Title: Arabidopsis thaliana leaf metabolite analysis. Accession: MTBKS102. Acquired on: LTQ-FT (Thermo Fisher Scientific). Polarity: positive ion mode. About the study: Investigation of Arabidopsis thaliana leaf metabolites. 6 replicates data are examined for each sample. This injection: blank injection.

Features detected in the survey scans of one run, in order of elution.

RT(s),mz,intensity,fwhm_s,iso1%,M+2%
701,235.180,7.0e4,26,-,-
701,810.388,7.9e3,10,-,-
702,307.996,4.8e3,34,-,-
705,1102.646,3.0e3,6,-,-
709,1118.667,2.9e3,11,-,-
710,311.997,3.3e3,5,-,-
711,378.039,4.0e3,11,-,-
712,236.184,1.4e4,18,-,-
712,311.001,8.5e3,35,-,-
715,249.206,6.9e3,4,-,-
718,309.993,4.0e3,75,-,-
721,311.996,9.0e3,7,-,-
723,235.181,6.8e4,9,18,-
723,1104.704,4.5e3,17,-,-
728,818.412,3.6e3,15,-,-
730,821.407,4.2e3,6,-,-
730,610.295,4.5e3,12,-,-
730,1125.631,3.0e3,14,-,-
734,308.001,4.2e4,4,-,-
735,235.181,6.8e4,17,-,-
735,379.038,5.8e3,23,-,-
736,376.042,4.9e3,51,-,-
739,271.188,2.6e3,15,-,-
741,324.206,4.3e3,6,-,-
746,818.411,4.3e3,9,-,-
747,236.184,1.3e4,22,-,-
747,249.206,7.0e3,48,-,-
747,1118.668,3.7e3,10,-,-
748,1104.706,4.4e3,12,-,-
751,308.001,4.5e4,7,-,-
751,235.181,7.6e4,20,-,-
751,311.997,2.1e3,6,-,-
752,607.265,4.6e3,23,-,-
754,540.612,4.8e3,8,-,-
756,1119.670,3.1e3,7,-,-
762,310.000,1.1e4,10,-,-
762,309.004,9.3e3,18,-,-
762,311.989,2.1e3,10,-,-
763,311.996,1.3e4,4,-,-
763,1104.702,4.4e3,11,-,-
763,610.293,3.9e3,6,-,-
763,271.188,3.6e3,10,-,-
765,818.412,5.2e3,16,-,-
765,378.039,4.6e3,35,-,-
766,235.181,6.8e4,8,16,-
766,311.001,8.8e3,39,-,-
766,1102.645,2.7e3,7,-,-
768,821.907,5.4e3,25,-,-
768,307.996,4.6e3,48,-,-
772,308.001,4.0e4,4,-,-
772,249.206,7.0e3,13,-,-
774,235.181,7.2e4,3,-,-
778,235.180,6.8e4,6,19,-
778,378.039,3.9e3,5,-,-
779,607.265,3.8e3,7,-,-
783,821.906,4.5e3,10,-,-
786,308.001,4.2e4,4,-,-
788,1104.705,4.8e3,24,-,-
789,235.180,7.0e4,19,17,-
789,309.004,7.7e3,19,-,-
789,249.206,6.9e3,8,-,-
789,818.412,5.1e3,24,-,-
790,235.181,6.5e4,4,19,-
790,309.998,5.6e4,52,-,-
790,1125.627,2.4e3,10,-,-
791,610.293,4.3e3,8,-,-
793,810.888,6.3e3,36,-,-
795,309.999,4.0e4,6,-,-
801,379.038,5.0e3,29,-,-
802,309.993,3.7e3,18,-,-
804,1118.669,3.4e3,17,-,-
804,1102.647,3.0e3,9,-,-
806,308.001,4.2e4,9,-,-
807,235.181,7.9e4,31,-,-
807,376.042,4.5e3,23,-,-
809,821.406,4.6e3,9,-,-
810,309.998,3.8e4,4,-,-
810,249.206,8.2e3,16,-,-
812,236.184,1.3e4,39,-,-
813,235.183,3.7e3,7,-,-
814,236.185,6.5e3,5,-,-
814,1104.705,4.7e3,10,-,-
817,309.993,4.6e3,9,-,-
818,607.265,5.5e3,6,-,-
818,812.418,3.8e3,7,-,-
819,1125.632,2.7e3,10,-,-
827,818.411,6.1e3,15,69,-
831,236.185,7.0e3,6,-,-
833,1104.705,6.9e3,10,-,-
834,235.181,7.3e4,18,-,-
834,953.435,6.5e3,12,-,-
834,810.887,5.6e3,17,-,-
840,235.181,7.6e4,4,-,-
840,1126.687,1.0e4,128,-,-
844,311.996,1.0e4,7,-,-
846,309.998,5.0e4,42,-,-
846,540.612,5.6e3,9,-,-
846,821.405,5.3e3,9,-,-
846,1125.629,3.2e3,5,-,-
847,309.004,8.8e3,26,-,-
